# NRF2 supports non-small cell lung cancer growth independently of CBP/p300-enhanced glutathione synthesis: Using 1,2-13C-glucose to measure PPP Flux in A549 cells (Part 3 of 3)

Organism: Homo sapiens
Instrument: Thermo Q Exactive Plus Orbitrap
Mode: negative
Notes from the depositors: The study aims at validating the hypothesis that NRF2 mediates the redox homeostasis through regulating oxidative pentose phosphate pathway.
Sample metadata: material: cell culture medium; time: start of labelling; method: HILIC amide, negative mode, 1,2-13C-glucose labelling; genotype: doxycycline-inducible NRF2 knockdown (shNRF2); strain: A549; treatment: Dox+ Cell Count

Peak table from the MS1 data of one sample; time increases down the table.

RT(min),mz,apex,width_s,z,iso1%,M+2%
3.83,113.034,1.1e5,2,-,-,-
3.85,145.050,9.7e5,7,1,7,-
3.85,99.007,7.5e5,3,-,-,-
3.85,169.877,3.4e5,36,-,-,-
3.85,115.002,2.8e5,9,-,-,-
3.85,201.996,2.8e5,2,-,-,-
3.85,141.070,2.2e5,8,-,-,-
3.85,345.052,2.2e5,5,-,-,-
3.85,141.010,2.2e5,6,-,-,-
3.85,348.042,2.2e5,6,-,-,-
3.85,420.073,2.1e5,13,-,-,-
3.85,249.100,1.8e5,8,-,-,-
3.85,130.991,1.6e5,3,-,-,-
3.85,216.944,1.5e5,3,-,-,-
3.85,159.938,1.3e5,19,-,-,-
3.85,328.071,1.2e5,5,-,-,-
3.85,369.097,1.2e5,5,-,-,-
3.85,330.032,4.6e5,9,-,-,-
3.85,238.081,1.5e5,2,-,-,-
3.86,134.894,3.5e5,3,-,-,-
3.86,302.055,2.3e5,3,-,-,-
3.86,380.105,2.0e5,3,-,-,-
3.86,327.057,1.5e5,10,-,-,-
3.86,279.095,1.7e6,2,1,11,-
3.86,301.077,1.3e6,3,1,10,-
3.86,154.098,8.6e5,2,1,7,-
3.86,198.088,6.8e5,2,-,-,-
3.86,455.187,6.3e5,2,1,25,-
3.86,172.108,5.2e5,2,-,-,-
3.86,402.101,1.7e5,2,-,-,-
3.86,128.034,1.6e5,3,-,-,-
3.86,87.055,1.1e5,2,-,-,-
3.87,433.205,1.3e6,2,1,16,-
3.87,316.024,1.3e6,2,1,17,-
3.87,298.102,1.2e6,3,1,10,-
3.87,390.064,7.2e5,2,1,15,-
3.87,161.045,3.4e5,4,-,-,-
3.87,432.111,2.9e5,2,-,-,-
3.87,425.124,2.6e5,4,-,-,-
3.87,456.091,2.1e5,2,-,-,-
3.87,484.142,1.7e5,2,-,-,-
3.87,537.190,1.3e5,1,-,-,-
3.87,327.087,1.2e5,7,-,-,-
3.87,468.042,1.2e5,2,-,-,-
3.87,127.050,1.1e5,4,-,-,-
3.87,241.181,1.1e5,5,-,-,-
3.87,106.040,1.2e6,1,-,-,-
3.87,217.096,6.9e5,2,-,-,-
3.87,131.034,5.9e5,4,-,-,-
3.87,374.088,4.2e5,2,-,-,-
3.87,159.029,1.1e5,10,-,-,-
3.88,88.039,3.6e5,5,-,-,-
3.88,103.002,6.9e5,3,-,-,-
3.89,278.001,5.5e5,17,-,-,-
3.89,143.915,1.6e5,8,-,-,-
3.89,68.013,1.5e6,1,-,-,-
3.89,285.040,1.4e6,7,1,16,-
3.89,92.024,5.9e5,1,-,-,-
3.89,72.992,5.9e5,1,-,-,-
3.89,380.159,4.6e5,2,-,-,-
3.89,69.008,4.0e5,2,-,-,-
3.89,99.019,3.8e5,1,-,-,-
3.89,114.018,3.7e5,1,-,-,-
3.89,111.019,3.5e5,1,-,-,-
3.89,434.071,3.5e5,4,-,-,-
3.89,122.035,3.2e5,2,-,-,-
3.89,102.018,3.1e5,2,-,-,-
3.89,66.009,2.9e5,1,-,-,-
3.89,398.124,2.9e5,4,-,-,-
3.89,96.008,2.4e5,1,-,-,-
3.89,125.035,2.3e5,2,-,-,-
3.89,116.034,2.3e5,1,-,-,-
3.89,108.019,2.3e5,2,-,-,-
3.89,86.023,1.7e5,1,-,-,-
3.89,88.003,1.6e5,1,-,-,-
3.89,241.050,1.5e5,3,-,-,-
3.89,250.981,1.3e5,17,-,-,-
3.89,141.029,1.2e5,2,-,-,-
3.89,87.044,1.2e5,6,-,-,-
3.91,433.068,1.2e6,7,-,-,-
3.92,118.926,2.6e5,6,-,-,-
3.92,435.084,2.1e5,5,1,38,-
3.92,140.961,1.8e5,4,-,-,-
3.92,248.846,1.5e5,6,-,-,-
3.92,117.927,1.1e6,12,-,-,-
3.92,106.040,8.9e5,2,-,-,-
3.92,218.006,8.6e5,62,-,-,-
3.92,223.038,8.2e5,7,2,37,-
3.92,448.088,3.1e5,5,1,21,-
3.92,141.010,2.0e5,5,-,-,-
3.92,121.040,2.0e5,11,-,-,-
3.92,134.035,1.9e5,2,-,-,-
3.92,311.039,1.9e5,17,-,-,-
3.92,203.022,1.5e5,31,-,-,-
3.92,286.912,1.3e5,14,-,-,-
3.92,130.050,1.2e5,5,-,-,-
3.92,217.038,1.2e5,4,-,-,-
3.92,218.999,1.2e5,15,-,-,-
3.92,112.039,1.1e5,38,-,-,-
3.92,173.003,1.1e5,11,-,-,-
3.92,201.025,1.1e6,61,-,-,-
3.92,125.899,1.8e5,3,-,-,-
3.93,127.000,1.3e6,2,-,-,-
3.93,208.032,1.4e5,5,-,-,-
3.93,456.996,1.3e5,3,-,-,-
3.93,383.881,1.1e5,9,-,-,-
3.94,310.036,9.5e5,17,-,-,-
3.94,138.970,3.9e5,2,-,-,-
3.94,248.963,2.0e5,9,-,-,-
3.94,141.071,1.9e5,3,-,-,-
3.94,249.100,1.6e5,7,-,-,-
3.94,447.084,1.1e6,6,-,-,-
3.94,248.986,2.1e5,6,-,-,-
3.94,132.867,1.4e5,3,-,-,-
3.95,355.557,1.8e6,8,1,13,-
3.95,98.023,1.4e6,1,-,-,-
3.95,75.007,1.1e6,1,-,-,-
3.95,85.003,2.8e5,2,-,-,-
3.95,102.018,2.3e5,2,-,-,-
3.95,116.034,2.1e5,1,-,-,-
3.95,96.008,1.8e5,2,-,-,-
3.95,113.034,1.7e5,1,-,-,-
3.95,184.009,1.3e5,13,-,-,-
3.95,112.003,1.1e5,2,-,-,-
3.95,68.013,1.2e6,1,-,-,-
3.95,106.040,9.8e5,1,-,-,-
3.95,109.039,4.2e5,2,-,-,-
3.95,92.024,4.2e5,1,-,-,-
3.95,122.035,2.9e5,1,-,-,-
3.95,95.024,2.5e5,1,-,-,-
3.95,136.051,2.3e5,2,-,-,-
3.95,107.024,2.1e5,2,-,-,-
3.95,137.035,2.1e5,4,-,-,-
3.95,108.019,1.8e5,2,-,-,-
3.95,148.051,1.5e5,2,-,-,-
3.95,66.009,1.4e5,2,-,-,-
3.95,333.562,1.3e5,4,-,-,-
3.96,140.963,1.6e5,2,-,-,-
3.96,356.059,7.6e5,9,1,9,-
3.96,141.010,1.8e5,5,-,-,-
3.96,125.899,1.6e5,4,-,-,-
3.96,248.848,1.4e5,2,-,-,-
3.97,119.024,1.6e5,1,-,-,-
3.97,107.035,1.2e5,2,-,-,-
3.97,85.998,1.1e5,26,-,-,-
3.97,147.029,1.4e5,4,-,-,-
3.97,387.026,1.3e5,12,-,-,-
3.98,116.933,3.2e5,2,-,-,-
3.98,141.070,1.8e5,4,-,-,-
3.98,174.992,1.7e5,14,-,-,-
3.98,125.899,1.7e5,1,-,-,-
3.98,328.065,1.7e5,2,-,-,-
3.98,365.389,1.2e5,5,-,-,-
3.98,103.002,4.5e5,9,-,-,-
3.98,217.011,1.8e5,6,-,-,-
3.99,106.040,6.5e5,1,-,-,-
4.00,109.039,4.0e5,1,-,-,-
4.00,122.035,2.8e5,1,-,-,-
4.01,117.927,1.2e6,8,-,-,-
4.01,327.063,8.7e5,7,-,-,-
4.01,208.934,6.9e5,14,-,-,-
4.01,114.933,5.0e5,15,-,-,-
4.01,210.931,2.9e5,14,-,-,-
4.01,192.911,2.3e5,14,-,-,-
4.01,248.986,1.8e5,2,-,-,-
4.01,219.007,1.7e5,40,-,-,-
4.01,365.055,1.5e5,4,-,-,-
4.01,156.943,1.1e5,7,-,-,-
4.01,127.000,1.1e6,5,-,-,-
4.01,313.931,5.9e5,14,-,-,-
4.01,125.899,1.9e5,2,-,-,-
4.01,141.010,1.8e5,5,-,-,-
4.01,96.969,1.6e5,7,-,-,-
4.02,96.975,6.1e5,17,-,-,-
4.02,135.970,4.3e5,21,-,-,-
4.02,98.971,3.5e5,10,-,-,-
4.02,130.991,1.8e5,14,-,-,-
4.02,273.883,1.6e5,15,-,-,-
4.02,119.946,1.2e5,14,-,-,-
4.02,195.905,7.6e5,12,-,-,-
4.02,112.954,3.2e5,11,-,-,-
4.02,95.951,3.1e5,13,-,-,-
4.02,314.930,2.4e5,14,-,-,-
4.02,420.092,2.2e5,7,-,-,-
4.02,248.986,1.7e5,2,-,-,-
4.02,248.847,1.6e5,8,-,-,-
4.03,98.023,1.6e6,1,-,-,-
4.03,75.007,1.5e6,1,-,-,-
4.03,68.013,9.2e5,1,-,-,-
4.03,72.992,4.7e5,1,-,-,-
4.03,114.018,2.9e5,1,-,-,-
4.03,85.003,2.9e5,1,-,-,-
4.03,92.024,2.6e5,1,-,-,-
4.03,99.019,2.4e5,1,-,-,-
4.03,102.018,2.1e5,1,-,-,-
4.03,100.003,2.1e5,1,-,-,-
4.03,95.024,2.0e5,1,-,-,-
4.03,96.008,1.8e5,2,-,-,-
4.03,116.034,1.6e5,1,-,-,-
4.03,113.034,1.6e5,2,-,-,-
